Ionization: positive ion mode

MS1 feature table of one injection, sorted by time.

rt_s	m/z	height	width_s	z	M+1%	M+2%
934	532.486	2.8e1	6	-	-	-
934	256.917	1.7e1	4	-	-	-
935	624.640	5.9e1	6	-	-	-
935	582.605	4.7e1	10	-	-	-
935	664.669	3.4e1	6	-	-	-
935	337.284	2.7e1	6	-	-	-
935	523.510	2.5e1	7	-	-	-
935	528.552	2.2e1	3	-	-	-
935	593.287	6.3e1	3	-	-	-
935	182.967	5.7e1	13	-	-	-
935	660.647	3.6e1	3	-	-	-
935	680.703	3.1e1	2	-	-	-
935	467.293	3.0e1	4	-	-	-
935	482.477	2.9e1	4	-	-	-
935	633.634	2.9e1	3	-	-	-
935	642.602	2.5e1	4	-	-	-
935	514.533	2.0e1	4	-	-	-
935	424.369	1.8e1	3	-	-	-
936	564.552	8.1e1	2	1	58	-
936	568.577	5.2e1	7	-	-	-
936	574.542	4.6e1	24	-	-	-
936	103.958	2.9e1	6	-	-	-
936	511.520	2.6e1	9	-	-	-
936	702.700	2.5e1	7	-	-	-
936	484.486	2.4e1	4	-	-	-
936	100.960	2.3e1	8	-	-	-
936	618.599	5.9e1	8	-	-	-
936	634.637	5.7e1	11	-	-	-
936	510.506	5.5e1	13	-	-	-
936	522.507	4.8e1	6	-	-	-
936	429.413	3.9e1	8	-	-	-
936	621.623	3.7e1	10	-	-	-
936	607.599	3.6e1	8	-	-	-
936	555.572	2.4e1	3	-	-	-
936	141.956	2.0e1	3	-	-	-
936	712.677	1.8e1	7	-	-	-
937	600.431	5.7e1	4	-	-	-
937	616.585	5.4e1	11	-	-	-
937	644.616	3.8e1	5	-	-	-
937	609.620	3.6e1	8	-	-	-
937	532.495	3.4e1	6	-	-	-
937	521.479	2.1e1	5	-	-	-
937	691.697	1.6e1	5	-	-	-
937	540.552	5.5e1	8	-	-	-
937	658.618	4.7e1	4	-	-	-
937	553.560	4.0e1	8	-	-	-
937	496.484	3.5e1	8	-	-	-
937	575.538	2.7e1	4	-	-	-
937	618.436	2.5e1	4	-	-	-
937	531.268	2.1e1	3	-	-	-
937	449.276	1.9e1	9	-	-	-
937	928.250	1.9e1	7	-	-	-
937	724.686	1.6e1	4	-	-	-
938	536.523	6.8e1	16	-	-	-
938	562.537	6.5e1	16	-	-	-
938	636.658	5.6e1	4	-	-	-
938	662.668	4.9e1	8	-	-	-
938	588.560	4.3e1	5	-	-	-
938	284.916	3.3e1	4	-	-	-
938	603.570	3.3e1	7	-	-	-
938	556.582	1.7e1	5	-	-	-
938	608.625	6.4e1	8	-	-	-
938	512.528	4.4e1	13	-	-	-
938	551.534	3.6e1	5	-	-	-
938	674.663	3.5e1	17	-	-	-
938	138.982	3.0e1	3	-	-	-
938	617.586	2.2e1	6	-	-	-
938	509.502	2.1e1	5	-	-	-
938	470.476	1.8e1	8	-	-	-
939	660.658	4.3e1	5	-	-	-
939	601.422	2.6e1	4	-	-	-
939	653.684	2.4e1	6	-	-	-
939	643.601	2.0e1	6	-	-	-
939	629.584	1.9e1	8	-	-	-
939	103.962	1.8e1	5	-	-	-
939	694.723	1.8e1	4	-	-	-
939	548.531	4.8e1	5	-	-	-
939	581.593	3.4e1	5	-	-	-
939	587.547	2.1e1	4	-	-	-
940	606.599	6.8e1	9	-	-	-
940	620.617	6.3e1	18	-	-	-
940	568.587	5.6e1	4	-	-	-
940	245.889	4.0e1	5	-	-	-
940	223.990	3.1e1	5	-	-	-
940	647.638	2.6e1	3	-	-	-
940	518.463	2.3e1	5	-	-	-
940	651.680	2.1e1	4	-	-	-
940	673.649	1.7e1	4	-	-	-
940	510.515	5.0e1	4	-	-	-
940	614.583	4.3e1	3	-	-	-
940	526.535	4.0e1	2	-	-	-
940	142.991	2.8e1	5	-	-	-
940	670.636	2.5e1	11	-	-	-
940	927.244	2.0e1	4	-	-	-
941	550.541	8.2e1	32	1	51	-
941	562.544	5.7e1	4	-	-	-
941	284.918	4.2e1	4	-	-	-
941	593.587	4.1e1	6	-	-	-
941	718.722	1.8e1	7	-	-	-
941	648.653	5.8e1	15	-	-	-
941	600.565	3.7e1	3	-	-	-
941	628.587	3.0e1	11	-	-	-
941	675.663	2.0e1	2	-	-	-
941	453.795	2.0e1	7	-	-	-
941	715.208	2.0e1	10	-	-	-
941	136.025	1.7e1	8	-	-	-
942	562.538	6.2e1	5	-	-	-
942	602.572	5.1e1	18	-	-	-
942	660.643	4.6e1	3	-	-	-
942	385.349	3.6e1	4	-	-	-
942	637.648	2.8e1	4	-	-	-
942	576.557	6.8e1	11	-	-	-
942	568.590	6.7e1	5	-	-	-
942	594.600	6.4e1	15	-	-	-
942	632.620	6.3e1	18	-	-	-
942	540.558	5.5e1	5	-	-	-
942	574.538	5.0e1	9	-	-	-
942	596.612	4.9e1	3	-	-	-
942	581.587	4.4e1	4	-	-	-
942	605.590	4.2e1	10	-	-	-
942	520.497	3.4e1	17	-	-	-
942	611.638	2.9e1	3	-	-	-
942	692.719	2.2e1	10	-	-	-
943	546.514	3.2e1	2	-	-	-
943	688.694	3.0e1	6	-	-	-
943	523.511	2.9e1	3	-	-	-
943	584.600	2.5e1	5	-	-	-
943	560.521	4.1e1	7	-	-	-
943	537.528	3.3e1	10	-	-	-
943	603.573	3.3e1	4	-	-	-
943	466.441	2.8e1	6	-	-	-
943	452.421	1.8e1	5	-	-	-
944	524.524	6.2e1	11	-	-	-
944	610.634	6.0e1	24	-	-	-
944	595.602	4.8e1	9	-	-	-
944	674.663	3.6e1	8	-	-	-
944	569.589	2.7e1	5	-	-	-
944	677.692	2.7e1	4	-	-	-
944	704.717	2.6e1	11	-	-	-
944	622.629	7.8e1	6	-	-	-
944	548.521	5.2e1	8	-	-	-
944	509.342	4.5e1	3	-	-	-
944	506.483	2.9e1	4	-	-	-
944	645.625	2.0e1	5	-	-	-
944	842.538	1.8e1	3	-	-	-
944	453.785	1.7e1	8	-	-	-
945	566.570	8.1e1	3	-	-	-
945	141.984	6.2e1	11	-	-	-
945	565.553	4.9e1	4	-	-	-
945	629.605	2.6e1	4	-	-	-
945	114.013	1.6e1	4	-	-	-
945	552.557	8.1e1	22	-	-	-
945	590.572	6.8e1	14	-	-	-
945	586.541	3.3e1	7	-	-	-
945	661.656	2.8e1	4	-	-	-
946	144.985	7.0e1	15	-	-	-
946	602.578	5.3e1	5	-	-	-
946	633.611	3.9e1	8	-	-	-
946	558.512	3.2e1	5	-	-	-
946	562.548	6.4e1	4	-	-	-
946	620.625	5.6e1	7	-	-	-
946	616.596	5.0e1	14	-	-	-
946	567.579	4.8e1	15	-	-	-
946	652.671	3.8e1	7	-	-	-
946	666.690	3.7e1	3	-	-	-
946	647.640	3.1e1	4	-	-	-
947	590.567	6.4e1	4	-	-	-
947	638.651	5.6e1	9	-	-	-
947	384.358	5.6e1	8	-	-	-
947	526.536	5.1e1	4	-	-	-
947	337.277	4.0e1	11	-	-	-
947	651.660	3.2e1	6	-	-	-
947	682.653	2.5e1	4	-	-	-
947	927.253	2.3e1	9	1	79	-
947	429.402	1.8e1	6	-	-	-
947	716.216	1.7e1	5	-	-	-
947	396.227	6.8e1	5	-	-	-
947	591.568	4.5e1	7	-	-	-
947	534.519	3.9e1	9	-	-	-
947	583.608	3.9e1	4	-	-	-
947	407.347	3.1e1	5	-	-	-
947	677.687	2.9e1	6	-	-	-
947	528.549	2.7e1	4	-	-	-
947	511.502	2.0e1	7	-	-	-
948	354.203	8.5e1	3	-	-	-
948	596.613	6.8e1	5	-	-	-
948	471.260	5.5e1	7	-	-	-
948	522.520	5.2e1	5	-	-	-
948	619.597	4.7e1	6	-	-	-
948	577.552	4.5e1	14	-	-	-
948	658.633	4.2e1	9	1	59	-
948	546.504	3.5e1	5	-	-	-
948	615.567	3.5e1	5	-	-	-
948	535.511	3.4e1	10	-	-	-
948	245.886	3.1e1	10	-	-	-
948	715.194	2.1e1	7	-	-	-
948	393.233	1.9e1	3	-	-	-
948	101.011	1.7e1	15	-	-	-
948	592.590	9.0e1	16	-	-	-
948	624.643	6.9e1	4	-	-	-
948	636.648	6.4e1	24	-	-	-
948	676.683	4.1e1	8	-	-	-
948	688.682	3.9e1	8	-	-	-
948	537.519	3.8e1	5	-	-	-
948	673.636	3.1e1	5	-	-	-
949	622.637	7.1e1	13	-	-	-
949	522.507	5.4e1	9	-	-	-
949	549.522	4.4e1	5	-	-	-
949	553.543	4.4e1	4	-	-	-
949	313.276	3.9e1	2	-	-	-
949	631.608	2.9e1	6	-	-	-
949	718.706	2.8e1	2	-	-	-
949	284.918	2.7e1	5	-	-	-
949	115.969	2.0e1	5	-	-	-
949	552.560	8.7e1	10	-	-	-
949	576.553	7.4e1	11	-	-	-
949	562.538	6.8e1	3	-	-	-
949	567.588	4.1e1	5	-	-	-
949	523.507	3.9e1	5	-	-	-
949	555.572	3.7e1	6	-	-	-
949	520.492	3.6e1	7	-	-	-
949	632.436	3.0e1	4	-	-	-
949	587.540	2.8e1	6	-	-	-
949	573.518	2.3e1	8	-	-	-
949	663.461	2.0e1	4	-	-	-
950	662.655	5.6e1	9	-	-	-
950	579.579	5.2e1	6	-	-	-
950	574.541	5.0e1	5	-	-	-
950	690.690	3.9e1	9	-	-	-
950	589.555	3.6e1	3	-	-	-
950	618.606	6.3e1	14	-	-	-
950	510.508	5.2e1	11	-	-	-
950	140.994	4.6e1	4	-	-	-
950	526.540	4.5e1	24	-	-	-
950	182.968	4.4e1	18	-	-	-
950	508.484	4.0e1	6	-	-	-
951	554.574	7.7e1	5	-	-	-
951	644.621	4.4e1	13	-	-	-
951	553.559	4.2e1	8	-	-	-
951	642.602	4.1e1	4	-	-	-
951	629.589	2.6e1	4	-	-	-
951	584.510	2.0e1	5	-	-	-
951	590.573	6.9e1	19	-	-	-
951	602.570	5.6e1	14	-	-	-
951	551.536	4.3e1	9	-	-	-
951	525.533	3.1e1	4	-	-	-
951	547.515	2.2e1	4	-	-	-
952	604.591	7.5e1	17	-	-	-
952	593.583	5.5e1	10	-	-	-
952	614.571	4.5e1	13	-	-	-
952	537.529	3.3e1	4	-	-	-
952	146.982	3.3e1	6	-	-	-
952	702.701	3.2e1	5	-	-	-
952	313.279	3.1e1	6	-	-	-
952	645.612	2.8e1	5	-	-	-
952	646.629	6.0e1	26	-	-	-
952	603.568	4.4e1	8	-	-	-
952	560.519	4.3e1	4	-	-	-
952	689.501	2.6e1	4	-	-	-
952	712.694	1.8e1	12	-	-	-
952	452.421	1.7e1	4	-	-	-
953	711.479	7.7e1	4	-	-	-
953	588.559	6.4e1	27	-	-	-
953	145.960	3.5e1	4	-	-	-
953	186.985	3.1e1	18	-	-	-
953	599.431	3.1e1	5	-	-	-
953	587.550	2.7e1	5	-	-	-
953	718.727	2.1e1	3	-	-	-
953	927.266	1.7e1	4	-	-	-
953	608.616	7.4e1	18	-	-	-
953	562.544	6.6e1	9	-	-	-
953	596.621	6.6e1	4	1	43	-
953	586.545	3.5e1	8	-	-	-
953	704.706	2.7e1	3	-	-	-
953	707.492	2.0e1	4	-	-	-
954	566.569	8.3e1	7	-	-	-
954	554.568	7.0e1	5	-	-	-
954	524.529	5.5e1	5	-	-	-
954	664.668	4.7e1	10	-	-	-
954	494.478	3.3e1	14	-	-	-
954	686.667	3.3e1	8	-	-	-
954	492.471	1.9e1	5	-	-	-
954	564.556	8.1e1	15	-	-	-
954	550.545	7.3e1	29	-	-	-
954	568.588	7.1e1	5	-	-	-
954	622.629	6.9e1	12	-	-	-
954	380.214	6.5e1	4	-	-	-
954	635.635	3.5e1	3	-	-	-
954	701.671	1.9e1	12	-	-	-
955	616.593	5.5e1	6	-	-	-
955	605.588	5.4e1	8	-	-	-
955	607.601	5.1e1	4	-	-	-
955	591.572	4.9e1	9	-	-	-
955	546.514	4.1e1	10	-	-	-
955	146.985	3.7e1	7	-	-	-
955	520.485	3.2e1	4	-	-	-
955	689.692	2.6e1	3	-	-	-
955	357.266	2.5e1	5	-	-	-
955	705.719	2.0e1	5	-	-	-
955	399.321	1.9e1	3	-	-	-
955	217.105	1.7e1	3	-	-	-
955	144.987	6.5e1	10	-	-	-
955	510.503	5.5e1	12	-	-	-
955	575.535	3.8e1	5	-	-	-
955	663.663	3.8e1	3	-	-	-
955	407.337	3.6e1	3	-	-	-
955	182.195	2.5e1	16	-	-	-
955	497.492	1.8e1	3	-	-	-
956	538.539	8.2e1	27	-	-	-
956	184.990	7.1e1	23	-	-	-
956	650.666	6.7e1	25	1	47	-
956	658.632	4.8e1	3	-	-	-
956	141.981	4.7e1	5	-	-	-
956	647.632	3.8e1	4	-	-	-
956	496.497	3.1e1	5	-	-	-
956	537.516	3.1e1	5	-	-	-
956	521.492	2.2e1	4	-	-	-
956	136.022	2.2e1	9	-	-	-
956	559.495	1.8e1	7	-	-	-
956	618.594	6.8e1	6	-	-	-
956	581.592	5.0e1	13	-	-	-
956	611.499	1.9e1	6	-	-	-
956	142.998	1.8e1	4	-	-	-
957	568.579	7.3e1	3	1	46	-
957	648.650	6.7e1	16	-	-	-
957	534.506	5.0e1	10	-	-	-
957	633.623	3.8e1	10	-	-	-
957	512.515	3.8e1	4	-	-	-
957	716.695	2.9e1	4	-	-	-
957	617.594	2.9e1	5	-	-	-
957	100.016	2.6e1	5	-	-	-
957	506.488	2.2e1	5	-	-	-
957	484.396	2.0e1	3	-	-	-
957	691.520	1.7e1	4	-	-	-
957	136.026	1.6e1	6	-	-	-
957	565.557	5.4e1	5	-	-	-
957	630.605	5.1e1	6	-	-	-
957	642.609	4.1e1	6	-	-	-
957	508.485	3.3e1	6	-	-	-
957	535.502	3.0e1	5	-	-	-
957	514.540	2.2e1	8	-	-	-
957	384.350	2.2e1	6	-	-	-
957	165.993	2.2e1	5	-	-	-
957	401.295	2.2e1	4	-	-	-
957	500.524	1.9e1	6	-	-	-
957	737.497	1.7e1	4	-	-	-
958	606.604	8.7e1	33	-	-	-
958	608.613	7.6e1	10	-	-	-
958	624.642	5.7e1	4	-	-	-
958	523.363	5.1e1	4	-	-	-
958	656.606	3.3e1	5	-	-	-
958	813.523	3.1e1	7	-	-	-
958	471.256	3.0e1	4	-	-	-
958	524.386	2.3e1	5	-	-	-
958	567.574	4.8e1	22	-	-	-
958	637.637	3.6e1	4	-	-	-
958	556.579	3.4e1	3	-	-	-
958	661.662	3.2e1	6	-	-	-
958	533.480	1.9e1	7	-	-	-
958	544.492	1.8e1	4	-	-	-
958	470.477	1.6e1	6	-	-	-
959	634.633	7.2e1	17	-	-	-
959	548.524	5.6e1	11	-	-	-
959	542.567	3.9e1	10	-	-	-
959	286.312	3.6e1	5	-	-	-
959	688.686	3.4e1	6	-	-	-
959	587.549	3.3e1	5	-	-	-
959	561.519	2.9e1	5	-	-	-
959	657.616	2.5e1	8	-	-	-
959	640.694	2.0e1	3	-	-	-
959	728.704	2.0e1	3	-	-	-
959	730.726	1.9e1	5	-	-	-
959	540.554	5.5e1	3	-	-	-
959	677.683	3.1e1	7	-	-	-
959	584.612	3.0e1	4	-	-	-
959	513.525	1.6e1	3	-	-	-
960	578.579	8.0e1	5	-	-	-
960	552.557	8.0e1	23	-	-	-
960	597.620	2.9e1	5	-	-	-
960	509.486	2.1e1	7	-	-	-
960	102.126	1.6e1	4	-	-	-
960	576.562	7.1e1	3	-	-	-
960	532.489	3.4e1	6	-	-	-
960	704.722	3.0e1	5	-	-	-
960	601.560	2.9e1	4	-	-	-
960	585.524	2.8e1	5	-	-	-
960	182.196	2.7e1	4	-	-	-
960	556.474	2.3e1	4	-	-	-
960	634.440	2.0e1	4	-	-	-
960	613.553	1.8e1	3	-	-	-
961	250.182	8.7e1	3	-	-	-
961	144.986	6.5e1	5	-	-	-
961	662.659	5.3e1	4	-	-	-
961	676.685	3.9e1	3	-	-	-
961	611.632	2.9e1	5	-	-	-
961	507.480	2.0e1	4	-	-	-
961	333.307	1.6e1	4	-	-	-
961	228.202	7.3e1	3	-	-	-
961	632.617	6.9e1	9	-	-	-
961	630.596	6.0e1	9	-	-	-
